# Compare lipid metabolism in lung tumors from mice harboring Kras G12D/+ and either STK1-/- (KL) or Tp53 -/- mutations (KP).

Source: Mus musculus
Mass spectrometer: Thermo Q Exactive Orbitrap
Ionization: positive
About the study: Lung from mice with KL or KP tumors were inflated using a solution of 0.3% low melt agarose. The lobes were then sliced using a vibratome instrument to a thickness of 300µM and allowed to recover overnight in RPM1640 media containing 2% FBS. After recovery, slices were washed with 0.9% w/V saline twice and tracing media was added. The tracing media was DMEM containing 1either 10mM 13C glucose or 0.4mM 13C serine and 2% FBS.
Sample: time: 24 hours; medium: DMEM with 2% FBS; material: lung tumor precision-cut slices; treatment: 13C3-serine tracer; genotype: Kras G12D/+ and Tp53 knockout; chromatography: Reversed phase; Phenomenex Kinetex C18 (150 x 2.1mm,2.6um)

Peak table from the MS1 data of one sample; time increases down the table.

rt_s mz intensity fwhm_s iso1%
890 980.278 2.1e6 6 86
890 861.730 9.5e5 19 -
891 524.475 7.5e5 10 -
891 843.683 4.2e6 19 -
891 970.767 3.2e6 49 39
891 1630.485 1.4e6 14 -
891 983.276 1.0e6 5 -
891 875.753 8.4e5 13 -
891 828.683 7.9e5 8 40
891 1504.406 6.1e5 7 -
891 805.728 5.9e5 13 -
891 1681.522 5.5e5 13 -
892 864.776 1.9e6 17 -
892 948.881 7.6e5 18 -
892 837.773 6.5e5 21 -
892 852.764 3.7e6 16 60
892 1633.434 2.2e6 15 -
892 523.472 1.7e6 18 -
892 871.677 5.4e5 20 -
893 1627.475 4.6e6 13 -
893 578.522 1.2e6 19 -
893 859.784 9.7e5 17 -
893 827.768 6.4e5 14 -
893 1682.524 6.3e5 15 -
894 929.778 1.4e6 16 -
894 1703.498 1.0e6 13 -
894 845.686 6.1e5 6 -
894 932.837 1.6e6 27 -
894 1685.536 6.1e5 18 -
894 866.808 5.8e5 13 -
895 969.764 4.9e6 46 -
895 1423.964 3.0e6 8 -
895 1425.971 1.3e6 8 38
895 882.760 1.0e6 17 -
895 692.618 8.5e5 8 45
895 878.762 8.1e5 15 -
895 552.506 2.0e6 28 -
895 1445.945 1.9e6 5 84
895 928.774 1.8e6 13 -
895 1701.491 1.4e6 12 -
895 1707.450 1.3e6 12 78
895 804.684 9.8e5 8 54
895 859.697 5.5e5 13 -
896 1440.990 3.8e6 8 118
896 1704.503 5.7e5 10 -
897 1424.967 3.1e6 7 -
897 577.519 2.8e6 20 -
897 998.816 9.5e5 8 -
897 1076.917 7.0e5 19 -
897 864.801 6.8e5 3 -
897 674.608 5.5e5 7 -
897 657.582 5.1e5 7 -
897 903.731 5.4e6 17 -
897 638.644 4.9e6 5 -
897 639.647 3.5e6 5 -
897 573.487 2.3e6 6 47
897 1706.447 1.0e6 14 -
897 947.879 9.9e5 16 -
897 928.744 8.8e5 10 -
897 875.692 5.2e5 28 -
898 640.651 2.8e6 6 44
898 868.815 7.6e5 4 -
898 894.811 7.0e5 19 -
898 831.730 2.2e6 8 -
898 797.662 1.6e6 11 -
898 830.699 1.1e6 9 53
898 798.697 6.4e5 6 -
899 551.503 5.1e6 30 -
899 808.760 1.9e6 12 -
899 1702.495 1.6e6 11 -
899 810.791 1.2e6 22 -
899 874.687 7.7e5 17 -
899 580.528 6.0e5 26 -
899 813.778 1.9e6 10 -
899 812.775 1.1e6 10 -
899 815.784 1.1e6 9 -
899 940.796 1.0e6 22 -
899 877.761 8.1e5 21 -
899 1681.524 5.9e5 4 -
900 810.768 1.2e6 9 -
900 832.734 1.2e6 9 -
900 1515.007 9.9e5 7 -
900 682.671 6.5e5 7 -
900 1600.439 5.8e5 10 -
900 837.547 5.4e5 35 -
900 1776.510 1.0e6 11 -
900 1075.913 8.8e5 20 -
900 817.792 8.5e5 9 53
900 1497.979 7.7e5 7 103
900 880.746 7.4e5 16 -
900 553.510 6.1e5 16 -
900 647.503 5.8e5 10 -
901 814.781 9.0e5 10 -
901 816.788 6.0e5 10 -
901 968.827 5.2e5 8 68
901 809.764 2.5e6 10 -
901 706.597 2.4e6 6 -
901 1516.010 9.9e5 9 49
901 798.666 7.4e5 15 -
901 816.647 5.4e5 15 -
